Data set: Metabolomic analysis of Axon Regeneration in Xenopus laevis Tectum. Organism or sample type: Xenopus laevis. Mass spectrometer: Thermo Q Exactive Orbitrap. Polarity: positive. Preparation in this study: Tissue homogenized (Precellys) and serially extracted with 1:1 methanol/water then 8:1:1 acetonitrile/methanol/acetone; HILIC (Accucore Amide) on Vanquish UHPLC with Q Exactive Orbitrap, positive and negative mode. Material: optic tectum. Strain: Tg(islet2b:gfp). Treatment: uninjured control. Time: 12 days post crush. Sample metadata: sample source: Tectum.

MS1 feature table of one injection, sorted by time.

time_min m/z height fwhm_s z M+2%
1.41 445.334 8.0e4 4 - -
1.41 366.159 7.8e4 4 - -
1.41 366.320 7.6e4 9 - -
1.41 251.185 7.5e4 8 - -
1.41 598.341 7.5e4 7 - -
1.46 198.097 9.9e5 4 1 -
1.46 105.110 9.6e5 4 - -
1.46 261.130 8.4e5 4 - -
1.46 88.112 8.2e5 4 - -
1.46 217.104 6.7e5 4 1 -
1.46 123.055 6.7e5 4 - -
1.46 118.123 5.8e5 4 - -
1.46 263.088 5.3e5 14 - -
1.46 318.291 5.1e5 13 - -
1.46 282.315 5.0e5 4 - -
1.46 203.175 4.8e5 4 - -
1.46 365.156 4.1e5 7 - -
1.46 118.086 3.5e5 4 - -
1.46 346.309 3.2e5 14 - -
1.46 342.335 3.0e5 7 - -
1.46 409.182 3.0e5 7 - -
1.46 125.107 2.9e5 13 - -
1.46 277.104 2.9e5 4 - -
1.46 87.100 2.7e5 4 - -
1.46 132.102 2.5e5 3 - -
1.46 116.107 2.4e5 4 - -
1.46 195.122 2.3e5 4 - -
1.46 119.118 2.1e5 4 - -
1.46 326.377 2.1e5 9 - -
1.46 132.003 2.0e5 3 - -
1.46 453.208 1.9e5 7 - -
1.46 95.061 1.9e5 4 - -
1.46 81.045 1.8e5 4 - -
1.46 155.144 1.8e5 4 - -
1.46 141.138 1.8e5 8 - -
1.46 208.117 1.7e5 13 - -
1.46 587.273 1.6e5 9 - -
1.46 90.977 1.6e5 4 - -
1.46 273.166 1.6e5 4 - -
1.46 103.095 1.6e5 4 - -
1.46 144.982 1.5e5 4 - -
1.46 100.112 1.5e5 8 - -
1.46 233.078 1.5e5 4 - -
1.46 123.079 1.5e5 5 - -
1.46 320.288 1.4e5 14 - -
1.46 348.325 1.4e5 15 - -
1.46 509.286 1.2e5 7 - -
1.46 296.294 1.2e5 3 - -
1.46 301.074 1.1e5 6 - -
1.46 153.138 1.1e5 4 - -
1.46 685.390 1.1e5 8 - -
1.46 150.127 1.1e5 4 - -
1.46 160.133 1.1e5 4 - -
1.46 543.247 1.0e5 3 - -
1.46 140.068 9.5e4 3 - -
1.46 104.109 9.3e4 3 - -
1.46 121.974 8.9e4 8 - -
1.46 75.100 8.8e4 9 - -
1.46 188.164 8.7e4 7 - -
1.46 69.045 7.6e4 4 - -
1.46 173.078 7.5e4 4 - -
1.48 360.361 6.5e5 10 - -
1.48 440.408 2.5e5 9 1 -
1.48 444.330 2.1e5 14 - -
1.48 318.278 2.0e5 15 1 -
1.48 597.338 1.6e5 3 - -
1.48 416.226 1.4e5 5 1 -
1.48 320.293 1.3e5 7 - -
1.48 87.092 1.3e5 4 - -
1.48 449.286 1.2e5 3 - -
1.48 268.211 9.4e4 4 - -
1.48 283.174 9.4e4 9 - -
1.48 371.091 9.1e4 14 - -
1.48 400.304 9.0e4 4 - -
1.48 71.082 8.1e4 4 - -
1.48 342.101 7.9e4 4 - -
1.48 468.439 7.7e4 14 - -
1.48 773.441 7.6e4 5 - -
1.60 299.313 1.0e6 4 - -
1.60 365.156 1.0e6 4 - -
1.60 321.130 9.9e5 4 1 -
1.60 346.309 9.3e5 4 - -
1.60 118.123 9.1e5 4 - -
1.60 409.182 8.7e5 4 - -
1.60 349.182 8.7e5 4 - -
1.60 453.208 8.3e5 4 1 -
1.60 217.104 7.7e5 4 - -
1.60 87.092 7.0e5 4 - -
1.60 597.338 6.6e5 4 1 -
1.60 631.299 6.5e5 4 1 38
1.60 277.104 6.4e5 4 - -
1.60 553.312 6.2e5 4 1 -
1.60 132.102 6.1e5 4 - -
1.60 587.273 6.0e5 4 1 40
1.60 318.278 6.0e5 4 - -
1.60 393.208 6.0e5 4 - -
1.60 497.234 5.7e5 4 - -
1.60 95.061 5.6e5 4 - -
1.60 340.320 5.4e5 4 - -
1.60 87.100 5.1e5 4 - -
1.60 641.364 5.0e5 4 1 -
1.60 273.166 4.6e5 4 - -
1.60 675.325 4.4e5 4 - -
1.60 509.286 4.3e5 4 - -
1.60 493.312 4.2e5 4 - -
1.60 116.107 4.1e5 4 - -
1.60 543.247 4.1e5 4 - -
1.60 537.338 4.1e5 4 - -
1.60 121.016 3.9e5 4 - -
1.60 296.294 3.9e5 4 - -
1.60 368.351 3.9e5 4 - -
1.60 527.273 3.8e5 4 - -
1.60 685.390 3.4e5 4 - -
1.60 719.351 3.4e5 4 - -
1.60 270.278 3.2e5 4 - -
1.60 119.118 2.8e5 4 - -
1.60 155.144 2.8e5 4 - -
1.60 571.299 2.7e5 4 1 -
1.60 132.003 2.6e5 4 - -
1.60 334.336 2.6e5 4 - -
1.60 168.157 2.6e5 4 - -
1.60 581.364 2.5e5 4 - -
1.60 242.283 2.5e5 4 - -
1.60 625.390 2.5e5 4 1 -
1.60 144.982 2.4e5 4 - -
1.60 615.325 2.4e5 4 - -
1.60 331.208 2.1e5 4 - -
1.60 153.138 2.1e5 4 - -
1.60 465.260 2.1e5 4 - -
1.60 264.091 2.0e5 4 - -
1.60 729.416 2.0e5 4 1 -
1.60 330.314 2.0e5 4 - -
1.60 193.181 2.0e5 5 - -
1.60 306.305 1.9e5 4 - -
1.60 547.359 1.9e5 4 - -
1.60 174.148 1.9e5 6 - -
1.60 443.333 1.9e5 4 - -
1.60 129.138 1.8e5 4 - -
1.60 233.078 1.8e5 4 - -
1.60 91.054 1.8e5 4 - -
1.60 394.288 1.7e5 4 - -
1.60 422.319 1.7e5 4 - -
1.60 477.342 1.7e5 4 - -
1.60 525.286 1.6e5 4 - -
1.60 763.377 1.6e5 4 - -
1.60 659.581 1.5e5 4 - -
1.60 489.317 1.5e5 6 - -
1.60 316.320 1.2e5 6 - -
1.60 504.336 1.2e5 5 - -
1.60 313.197 1.2e5 4 - -
1.60 349.328 1.1e5 4 - -
1.60 405.259 1.1e5 4 - -
1.60 788.470 1.1e5 5 - -
1.60 702.533 1.0e5 5 - -
1.60 277.077 9.9e4 6 - -
1.60 527.433 9.8e4 5 - -
1.60 479.094 9.4e4 7 - -
1.60 439.381 9.4e4 7 - -
1.60 315.308 9.3e4 4 - -
1.60 229.271 9.0e4 4 - -
1.60 549.338 9.0e4 6 - -
1.60 569.344 9.0e4 4 - -
1.60 495.088 8.9e4 5 - -
1.60 517.369 8.1e4 4 - -
1.60 575.411 8.1e4 6 - -
1.67 664.461 1.0e6 4 1 -
1.67 460.268 1.0e6 4 1 -
1.67 270.278 1.0e6 4 - -
1.67 102.128 1.0e6 5 - -
1.67 69.045 1.0e6 4 - -
1.67 641.364 1.0e6 4 1 -
1.67 328.232 1.0e6 4 1 26
1.67 444.330 9.9e5 4 1 -
1.67 313.320 9.9e5 4 - -
1.67 543.247 9.8e5 4 1 35
1.67 75.100 9.5e5 4 - -
1.67 493.312 9.3e5 4 1 -
1.67 421.316 9.2e5 4 1 -
1.67 368.351 9.1e5 4 - -
1.67 160.133 9.1e5 5 - -
1.67 352.181 8.8e5 4 1 -
1.67 144.982 8.5e5 3 - -
1.67 437.234 8.4e5 4 1 -
1.67 440.408 8.3e5 4 1 -
1.67 478.291 8.2e5 4 1 34
1.67 708.487 8.1e5 4 1 -
1.67 348.325 8.1e5 4 1 -
1.67 233.078 8.0e5 3 - -
1.67 312.289 7.9e5 4 1 -
1.67 509.286 7.9e5 3 1 -
1.67 449.286 7.8e5 4 1 -
1.67 153.138 7.5e5 4 - -
1.67 537.338 7.4e5 4 1 -
1.67 675.325 7.4e5 4 1 39
1.67 541.260 7.3e5 4 1 -
1.67 242.283 7.3e5 4 - -
1.67 251.185 7.1e5 4 - -
1.67 285.289 7.1e5 4 - -
1.67 366.291 7.0e5 4 - -
1.67 182.190 6.9e5 8 - -
